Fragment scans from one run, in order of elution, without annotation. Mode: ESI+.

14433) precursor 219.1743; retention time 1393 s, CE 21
157.1361[6] 219.1741[100]

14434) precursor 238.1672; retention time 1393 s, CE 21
56.0015[7] 131.0856[25] 132.0890[24] 182.0819[8] 189.9996[8] 238.1672[100]

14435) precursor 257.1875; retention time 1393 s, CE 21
55.6829[9] 56.5404[8] 141.5333[8] 166.4290[8] 257.1876[100]

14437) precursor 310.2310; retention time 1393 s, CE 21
125.1074[23] 207.1860[31] 224.8126[11] 227.7609[11] 290.0971[11] 302.2896[11] 310.2310[100]

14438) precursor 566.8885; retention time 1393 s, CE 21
189.0474[85] 189.8366[76] 248.1478[83] 449.9502[84] 523.5402[100] 565.3629[87]

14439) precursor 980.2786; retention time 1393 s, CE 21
134.3244[88] 276.0352[100] 521.2794[86] 618.9393[89]

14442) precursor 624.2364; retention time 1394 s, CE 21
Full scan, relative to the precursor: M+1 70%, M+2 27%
66.0670[12] 71.9547[11] 94.8982[14] 161.9370[11] 203.0851[100] 229.0292[12] 250.9427[13] 346.0529[12] 357.9503[11] 624.2363[24]

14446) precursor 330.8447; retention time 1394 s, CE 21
64.0791[17] 79.0784[17] 85.9303[20] 104.0620[16] 120.0577[17] 188.9413[17] 203.0851[100] 280.2076[19]

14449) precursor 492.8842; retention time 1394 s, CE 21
69.9679[11] 86.9855[11] 102.1278[100] 103.1315[12] 118.9754[12] 158.9642[18] 201.0705[12] 362.9251[11] 421.0324[13]

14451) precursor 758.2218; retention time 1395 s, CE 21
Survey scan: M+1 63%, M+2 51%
149.0450[8] 160.0240[2] 167.0551[4] 184.0736[3] 189.1727[2] 203.0854[13] 221.0840[8] 222.8261[2] 225.0432[6] 231.7675[2] 235.7730[2] 239.0951[10] 260.1227[2] 281.0510[7] 299.0613[26] 327.7475[2] 341.0176[4] 344.9761[3] 355.0704[9] 359.0277[17] 415.0359[12] 429.0890[12] 475.0020[3] 503.1087[10] 707.9683[2] 758.2213[100]

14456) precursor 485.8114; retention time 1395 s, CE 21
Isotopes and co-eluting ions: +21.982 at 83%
78.8764[16] 202.0778[100] 203.0834[20] 242.7442[16] 246.0622[18] 407.1141[17]

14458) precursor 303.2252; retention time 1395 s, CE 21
65.0605[16] 102.1279[33] 170.1281[17] 202.0781[100] 203.0848[21]

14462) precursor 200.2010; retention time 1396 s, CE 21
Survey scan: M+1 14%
140.1434[31] 200.2010[100]

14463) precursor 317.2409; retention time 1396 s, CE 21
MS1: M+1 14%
93.8948[14] 102.1277[100] 202.0776[96] 229.1592[16] 294.9962[16] 305.9550[18]

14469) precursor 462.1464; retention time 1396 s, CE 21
64.9624[17] 70.0685[15] 97.1105[16] 146.9840[14] 188.9061[15] 202.0775[100] 316.9242[19] 350.0144[17] 378.2881[17] 389.8101[16]

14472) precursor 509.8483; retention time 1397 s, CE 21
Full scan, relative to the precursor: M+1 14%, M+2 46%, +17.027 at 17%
100.8721[20] 202.0771[100] 203.0853[20] 264.8258[21] 355.8039[20] 467.8023[20]

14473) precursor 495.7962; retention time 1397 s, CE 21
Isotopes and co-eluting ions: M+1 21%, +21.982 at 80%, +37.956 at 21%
180.9631[17] 202.0776[100] 203.0825[18] 216.9434[18] 293.2838[19] 373.4147[18]

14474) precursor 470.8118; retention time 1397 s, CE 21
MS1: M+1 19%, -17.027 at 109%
55.8949[14] 151.9494[17] 202.0777[100] 203.0846[24]

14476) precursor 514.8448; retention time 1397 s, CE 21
56.9516[14] 202.0773[100] 203.0823[22] 249.9612[18]

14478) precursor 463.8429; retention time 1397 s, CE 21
51.0024[15] 74.0964[80] 104.1094[18] 202.0775[100] 381.0235[17] 422.7996[20] 432.3226[17]

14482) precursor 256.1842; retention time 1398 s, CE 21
85.9143[1] 162.0536[1] 182.7928[1] 185.8893[1] 194.0090[13] 256.1841[100]

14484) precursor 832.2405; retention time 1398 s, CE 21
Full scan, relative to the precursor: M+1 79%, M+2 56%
107.8681[4] 118.0530[5] 120.9734[5] 211.8123[5] 221.0844[10] 239.0948[12] 281.0503[8] 299.0621[13] 355.0699[56] 415.0372[10] 429.0887[7] 503.1093[7] 551.1287[5] 716.5337[5] 809.6943[5] 832.2401[100]

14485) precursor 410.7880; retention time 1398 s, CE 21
51.9177[80] 52.6928[100] 63.7499[99] 66.7755[89] 125.6244[97] 131.9786[76] 324.4674[98] 329.4003[94]

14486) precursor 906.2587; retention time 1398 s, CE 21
131.9478[11] 203.0850[100] 281.0518[13] 355.0708[22] 356.0712[12] 383.7678[13] 414.2327[12]

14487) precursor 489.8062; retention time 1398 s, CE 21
55.9335[98] 64.0681[100] 119.0000[83] 343.1871[97]

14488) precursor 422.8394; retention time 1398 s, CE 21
52.9426[14] 54.0681[13] 54.9433[15] 120.0634[14] 130.8663[16] 182.1571[14] 203.0850[100] 331.0430[15]

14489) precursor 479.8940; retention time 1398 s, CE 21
203.0857[100] 275.0115[11] 316.6902[11] 322.9011[12] 428.4314[11]

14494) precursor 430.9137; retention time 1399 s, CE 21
98.9843[95] 99.0574[34] 158.9643[100] 208.9536[40] 311.1682[34] 359.3282[36] 385.7191[35] 402.2359[38]

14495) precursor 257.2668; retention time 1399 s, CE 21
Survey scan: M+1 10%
66.9377[7] 130.9818[10] 131.0485[7] 132.0022[7] 200.8080[6] 203.0858[62] 204.1066[6] 257.2668[100]

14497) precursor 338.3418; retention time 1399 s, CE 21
106.0460[8] 113.9541[8] 129.8820[8] 129.9346[8] 314.3418[8] 338.3418[100]

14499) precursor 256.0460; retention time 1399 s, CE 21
57.9585[5] 194.0094[70] 203.0849[53] 256.0461[100]

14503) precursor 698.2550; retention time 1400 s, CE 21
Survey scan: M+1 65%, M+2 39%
137.9874[13] 221.0845[31] 225.0428[27] 239.0954[31] 295.1029[24] 299.0627[28] 369.1208[34] 698.2540[100]

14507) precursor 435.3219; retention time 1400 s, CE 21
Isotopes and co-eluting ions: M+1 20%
56.0872[93] 57.3784[90] 88.5776[90] 93.5524[83] 96.3202[83] 180.6650[97] 188.0841[84] 278.6419[100]

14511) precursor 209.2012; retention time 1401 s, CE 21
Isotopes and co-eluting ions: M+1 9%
46.9526[2] 73.0012[2] 209.2012[100]

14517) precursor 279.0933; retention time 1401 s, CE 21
57.0699[18] 58.9506[8] 70.9204[13] 149.0233[100] 167.0340[32] 167.8957[11] 190.2318[9] 191.8151[9] 279.0927[67]

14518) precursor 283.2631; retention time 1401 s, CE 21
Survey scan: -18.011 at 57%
89.0595[45] 94.9452[38] 134.8831[31] 283.2631[100]

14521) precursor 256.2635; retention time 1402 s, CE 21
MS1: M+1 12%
120.8921[1] 125.1073[1] 169.0366[1] 194.0092[12] 201.7735[1] 203.0853[5] 256.2633[100]

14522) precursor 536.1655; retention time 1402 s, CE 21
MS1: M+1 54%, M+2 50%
65.8878[27] 78.0668[26] 136.9149[31] 145.1822[37] 281.0514[37] 287.9356[29] 299.0617[57] 536.1653[100]

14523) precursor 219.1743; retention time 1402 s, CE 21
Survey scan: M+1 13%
219.1012[16] 219.1384[22] 219.1742[100] 219.2104[14]

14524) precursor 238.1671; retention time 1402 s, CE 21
50.9696[6] 79.9085[7] 93.0422[8] 118.0950[6] 131.0857[17] 132.0891[23] 203.0853[37] 238.1669[100]

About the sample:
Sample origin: Homo sapiens; human cytomegalovirus
MS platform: Thermo Orbitrap Exploris 240
Treatment: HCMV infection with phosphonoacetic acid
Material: cultured primary fibroblast cells
Method: positive mode, reversed phase C18
Dose: 100 ug/mL
Strain: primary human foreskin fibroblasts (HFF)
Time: 72 hours post infection
Project: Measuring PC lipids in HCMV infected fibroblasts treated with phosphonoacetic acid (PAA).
